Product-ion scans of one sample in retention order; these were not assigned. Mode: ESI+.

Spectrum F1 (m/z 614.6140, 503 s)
253.2504 20
264.2678 727
313.2737 288
327.2900 167
341.3041 188
579.5341 999
597.5399 21
614.6224 852

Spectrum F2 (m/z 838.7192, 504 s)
654.6153 122
655.6191 479
778.6078 140
779.6117 999
835.9867 33

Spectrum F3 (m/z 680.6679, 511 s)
59.0637 115
327.0787 39
439.2138 45
495.2623 181
551.3228 235
607.3861 299
645.5725 33
662.6219 115
663.4528 999
680.6621 788

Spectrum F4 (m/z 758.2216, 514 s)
184.0725 89
221.0833 41
281.0505 183
299.0609 49
341.0169 86
355.0689 74
415.0357 73
429.0876 117
503.1058 174
758.2202 999

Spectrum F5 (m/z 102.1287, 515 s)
57.0723 26
58.0673 198
60.0472 545
60.0836 387
72.0823 24
74.0982 88
102.1288 999

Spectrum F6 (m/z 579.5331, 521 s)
57.0728 9
71.0875 7
85.1024 5
95.0871 8
123.1213 15
253.2529 9
301.1408 248
579.5345 999

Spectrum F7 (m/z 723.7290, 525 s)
88.1127 296
495.2740 92
540.4739 239
618.6039 134
663.4474 510
663.5587 128
664.4671 369
705.6150 83
706.5028 642
723.7311 999

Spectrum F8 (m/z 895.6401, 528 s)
184.0727 143
654.6111 66
776.5837 26
778.6036 162
810.5918 53
810.6481 35
835.6633 58
836.6091 22
837.6800 498
895.6393 999

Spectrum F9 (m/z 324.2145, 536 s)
59.0552 102
149.0230 999
166.0609 170
205.0835 608
279.1587 994
289.2014 75

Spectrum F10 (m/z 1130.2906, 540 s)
281.0544 24
341.0165 25
355.0703 146
371.1014 157
429.0881 68
445.1193 119
503.1066 34
519.1367 25
1070.7037 19
1130.2958 999

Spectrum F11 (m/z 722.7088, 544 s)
59.0632 43
243.2106 41
303.2315 33
367.3369 55
369.3508 999
397.2748 231
398.2769 216
671.5783 140
705.4945 48
722.7132 359

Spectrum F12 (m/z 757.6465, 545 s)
59.0613 20
184.0729 141
185.0814 29
503.1066 48
574.4875 32
623.5028 27
675.6414 49
737.5738 22
739.6179 22
757.6448 999

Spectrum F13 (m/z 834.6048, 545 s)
184.0721 122
356.0716 9
629.5426 12
651.5279 42
651.5847 43
774.5121 17
775.5253 44
775.5834 57
830.5515 9
834.5949 999

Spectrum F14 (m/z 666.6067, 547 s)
264.2684 100
265.2692 90
266.2748 34
283.2834 32
298.3092 37
309.2789 46
311.2922 52
630.6461 50
648.6563 679
666.5987 999

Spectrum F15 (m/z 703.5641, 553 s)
184.0725 126
247.1296 20
317.2077 15
335.2190 42
614.4675 23
615.4727 115
632.4745 25
685.5514 73
686.5611 13
703.5641 999

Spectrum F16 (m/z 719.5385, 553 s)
184.0728 999
281.2853 192
308.2914 175
631.4492 997
641.6228 367
684.6326 274
687.6497 196
701.7066 198
702.5316 278
703.5715 159

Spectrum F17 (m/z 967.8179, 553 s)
184.0725 246
665.4520 34
685.5623 40
711.5793 9
880.7244 8
967.8162 999

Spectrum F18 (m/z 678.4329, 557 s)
264.2687 159
282.2785 33
292.2990 71
361.3545 42
362.3566 57
641.6284 53
642.6423 143
643.6365 999
660.6652 669
661.6743 28

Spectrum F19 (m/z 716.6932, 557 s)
59.0625 222
59.0701 80
182.1270 39
184.0707 20
369.3452 56
687.5612 76
699.5970 403
716.6829 999

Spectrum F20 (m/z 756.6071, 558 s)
184.0732 23
337.2412 176
355.2521 68
373.2607 9
397.2952 24
415.3019 9
573.4796 12
696.5843 320
714.5974 12
756.6057 999

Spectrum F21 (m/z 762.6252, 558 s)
184.0730 270
463.3764 59
465.3914 117
491.4088 101
517.4244 45
545.4557 57
547.4712 89
601.5208 49
680.6193 999
702.6012 62

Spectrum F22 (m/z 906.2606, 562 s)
184.0726 29
221.0842 30
281.0511 39
295.1034 14
341.0180 50
355.0698 153
415.0374 14
429.0886 206
503.1069 20
906.2593 999

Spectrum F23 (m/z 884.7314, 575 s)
184.0727 98
549.4871 33
573.4850 76
575.5003 107
577.5201 23
599.5032 13
625.4987 14
849.6904 17
867.7009 51
884.7381 999

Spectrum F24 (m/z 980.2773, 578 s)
221.0833 36
281.0506 76
299.0606 19
341.0171 33
355.0688 91
415.0362 24
429.0885 139
503.1065 110
963.2506 21
980.2773 999

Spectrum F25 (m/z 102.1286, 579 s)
57.0721 21
58.0676 234
60.0470 441
60.0835 427
72.0829 40
74.0978 162
102.1285 999

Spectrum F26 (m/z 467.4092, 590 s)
57.0719 42
57.0789 36
67.0570 30
71.0872 20
83.0849 39
183.1743 21
211.2042 58
450.3806 45
465.9085 34
467.4081 999

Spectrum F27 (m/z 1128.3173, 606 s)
221.0833 32
281.0502 35
295.1022 17
341.0171 18
355.0696 118
369.1209 13
429.0881 130
503.1066 39
1111.2882 29
1128.3136 999

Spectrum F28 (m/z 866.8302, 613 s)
236.2355 14
262.2513 44
264.2668 110
364.3565 19
584.4725 8
584.5777 26
586.5908 133
610.5897 14
612.6017 22
866.8285 999

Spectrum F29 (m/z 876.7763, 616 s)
576.5002 83
577.5049 111
578.5148 105
579.5169 107
580.5272 47
601.5087 49
602.5131 94
603.5184 91
859.7527 92
876.7820 999

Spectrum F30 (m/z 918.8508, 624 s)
612.8844 72
613.8911 882
614.6223 22
614.8948 999
615.8979 84
907.7605 24
918.8602 157

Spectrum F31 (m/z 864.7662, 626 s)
563.5015 282
564.5040 944
565.5081 999
577.5110 249
578.5215 318
579.5235 379
590.5187 521
591.5254 521
604.5363 287
605.5407 370

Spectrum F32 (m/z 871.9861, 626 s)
571.4707 178
573.4854 503
574.4911 157
575.5001 999
599.4988 761
601.5150 436
614.6111 151
615.6356 151
855.7392 402
868.7425 833

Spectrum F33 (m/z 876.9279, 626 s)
575.5016 266
576.5056 821
577.5101 999
578.5206 737
579.5235 780
601.5179 211
602.5215 801
603.5246 937
605.5386 130
859.7643 248

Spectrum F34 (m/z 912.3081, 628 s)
591.5326 799
607.8531 195
608.8585 231
609.8660 192
613.5193 206
625.5167 254
894.8639 231
895.7742 211
905.7559 623
912.3138 999

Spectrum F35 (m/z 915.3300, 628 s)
609.8644 40
610.8715 399
611.8784 406
612.8851 252
613.8903 87
614.8936 14
632.6322 11
633.6351 13
897.8820 14
915.3322 999

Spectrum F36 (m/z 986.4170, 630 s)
88.1142 139
102.1278 64
603.5324 64
630.5504 63
676.5840 81
904.7399 94
928.7457 46
969.7404 93
981.7857 597
986.4153 999

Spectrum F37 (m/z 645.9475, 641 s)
90.1277 5
483.3700 13
525.8892 10
627.6233 21
645.9453 999

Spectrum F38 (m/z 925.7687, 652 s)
577.5117 15
603.5358 23
604.5372 24
625.5179 15
626.5264 30
627.5266 20
652.5345 25
908.7843 22
909.7861 189
925.7595 999

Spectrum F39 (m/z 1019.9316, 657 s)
161.1328 12
369.3500 498
651.6030 17
731.6671 21
737.6928 43
1019.9464 999

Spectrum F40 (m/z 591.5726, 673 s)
57.0722 6
71.0871 8
83.0893 7
85.1012 12
113.1325 6
323.2929 5
531.8047 10
574.3920 16
589.6680 15
591.5692 999

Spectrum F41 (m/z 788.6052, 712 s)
184.0726 258
185.0759 28
605.4985 9
729.4800 21
770.6600 7
788.6120 999

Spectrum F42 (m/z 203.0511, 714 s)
82.9984 92
101.0081 151
101.9503 59
102.0912 72
102.1277 63
119.0190 35
143.0548 113
161.0645 69
161.0950 50
203.0515 999

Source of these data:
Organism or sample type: Homo sapiens
Preparation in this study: Serum lipid extraction.
This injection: method: LC-QTOF positive mode; material: serum; clinical group: secondary progressive multiple sclerosis
Project: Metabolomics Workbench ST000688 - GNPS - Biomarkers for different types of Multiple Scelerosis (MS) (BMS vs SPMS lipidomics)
